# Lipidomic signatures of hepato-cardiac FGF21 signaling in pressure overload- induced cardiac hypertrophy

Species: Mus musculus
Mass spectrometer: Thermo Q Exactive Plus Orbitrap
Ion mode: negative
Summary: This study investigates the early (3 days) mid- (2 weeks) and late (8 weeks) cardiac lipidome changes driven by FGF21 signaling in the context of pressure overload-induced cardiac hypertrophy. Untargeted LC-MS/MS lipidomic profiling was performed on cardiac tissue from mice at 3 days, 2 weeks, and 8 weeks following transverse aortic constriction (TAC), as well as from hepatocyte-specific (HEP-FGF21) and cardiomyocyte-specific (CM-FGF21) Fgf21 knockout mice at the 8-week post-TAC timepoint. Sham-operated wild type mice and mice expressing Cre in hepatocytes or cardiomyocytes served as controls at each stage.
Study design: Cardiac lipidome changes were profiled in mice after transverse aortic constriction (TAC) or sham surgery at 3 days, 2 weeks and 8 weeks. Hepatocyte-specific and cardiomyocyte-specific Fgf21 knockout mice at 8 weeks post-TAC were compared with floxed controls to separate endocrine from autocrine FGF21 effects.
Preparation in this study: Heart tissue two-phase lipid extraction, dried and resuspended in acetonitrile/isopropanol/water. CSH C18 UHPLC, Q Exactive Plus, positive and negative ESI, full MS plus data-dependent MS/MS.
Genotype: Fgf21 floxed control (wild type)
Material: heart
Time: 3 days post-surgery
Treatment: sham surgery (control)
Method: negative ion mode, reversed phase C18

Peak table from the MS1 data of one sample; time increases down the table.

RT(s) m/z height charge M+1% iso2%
829 917.607 6.7e4 - - -
829 571.041 6.3e4 - - -
830 835.648 3.3e5 1 52 31
830 913.664 3.0e5 1 53 20
830 862.667 2.7e5 1 51 -
830 824.620 2.4e5 1 46 -
830 1074.754 1.2e5 1 68 -
830 782.608 1.1e5 - - -
831 209.004 1.2e5 - - -
831 626.549 6.4e4 - - -
832 856.624 3.1e5 1 77 -
832 696.507 8.8e4 - - -
832 598.517 6.6e4 2 61 -
832 421.012 6.2e4 - - -
832 766.567 3.4e5 1 62 -
832 751.567 2.9e5 1 49 15
832 874.656 2.3e5 1 56 20
832 669.580 1.6e5 - - -
832 754.566 1.5e5 1 52 -
832 291.008 1.4e5 - - -
832 849.643 7.5e4 - - -
833 241.010 1.6e5 - - -
834 1050.755 2.2e5 1 72 -
834 860.619 2.0e5 1 63 -
834 212.997 8.2e4 - - -
835 1180.796 1.7e5 1 59 -
835 1056.745 1.4e5 1 64 -
835 858.625 1.0e5 - - -
835 301.956 8.5e4 - - -
836 757.623 8.1e4 - - -
836 1082.758 6.3e4 - - -
837 215.845 1.4e5 - - -
837 792.583 2.6e5 - - -
837 190.858 1.1e5 - - -
837 760.587 8.3e4 - - -
837 274.996 6.4e4 - - -
838 243.899 3.2e5 - - -
838 786.603 3.1e5 1 42 -
838 642.561 2.7e5 - - -
838 244.897 1.5e5 - - -
838 720.577 1.5e5 - - -
838 1075.759 7.7e4 - - -
839 808.624 2.3e5 1 54 -
839 846.661 1.9e5 - - -
839 218.988 1.5e5 - - -
839 244.985 7.3e4 - - -
839 363.010 7.0e4 - - -
839 277.875 6.8e4 - - -
839 307.905 6.6e4 - - -
840 202.856 1.5e5 - - -
840 1055.734 1.5e5 - - -
840 401.881 1.3e5 - - -
840 701.606 9.1e4 1 68 -
840 192.855 7.7e4 - - -
840 340.941 7.5e4 - - -
840 331.003 6.4e4 - - -
841 199.850 2.0e5 - - -
841 832.625 1.7e5 1 51 -
841 245.895 1.4e5 - - -
841 212.997 8.4e4 - - -
842 988.678 3.0e5 1 63 26
842 198.864 2.9e5 - - -
842 704.621 2.3e5 1 48 -
842 243.953 2.0e5 - - -
842 217.878 1.4e5 - - -
842 847.664 9.3e4 - - -
842 893.669 2.6e5 1 60 -
843 259.901 2.2e5 - - -
843 900.672 1.7e5 1 65 -
843 219.832 1.3e5 - - -
843 691.568 9.8e4 1 40 -
844 668.577 2.9e5 - - -
844 806.609 2.8e5 1 53 -
844 836.619 2.2e5 1 65 -
844 848.696 2.2e5 1 36 -
844 962.688 2.0e5 1 58 18
844 746.593 1.8e5 1 42 -
844 1018.743 1.2e5 1 63 -
844 256.906 1.2e5 - - -
844 790.589 8.4e4 - - -
844 670.573 8.1e4 - - -
844 213.910 6.3e4 - - -
845 161.912 9.7e4 - - -
845 732.594 8.9e4 1 40 -
846 885.708 1.9e5 1 60 -
846 301.012 6.6e4 - - -
846 381.000 6.4e4 - - -
847 1008.744 2.9e5 1 80 26
847 1034.760 1.5e5 1 64 -
847 397.011 6.5e4 - - -
847 626.549 6.3e4 - - -
848 799.673 2.1e5 - - -
848 633.559 1.6e5 1 37 -
848 200.939 1.3e5 - - -
848 230.988 7.8e4 - - -
848 245.004 7.2e4 - - -
848 629.025 6.4e4 - - -
848 215.013 6.4e4 - - -
849 862.656 3.1e5 1 61 19
849 808.625 2.3e5 1 42 -
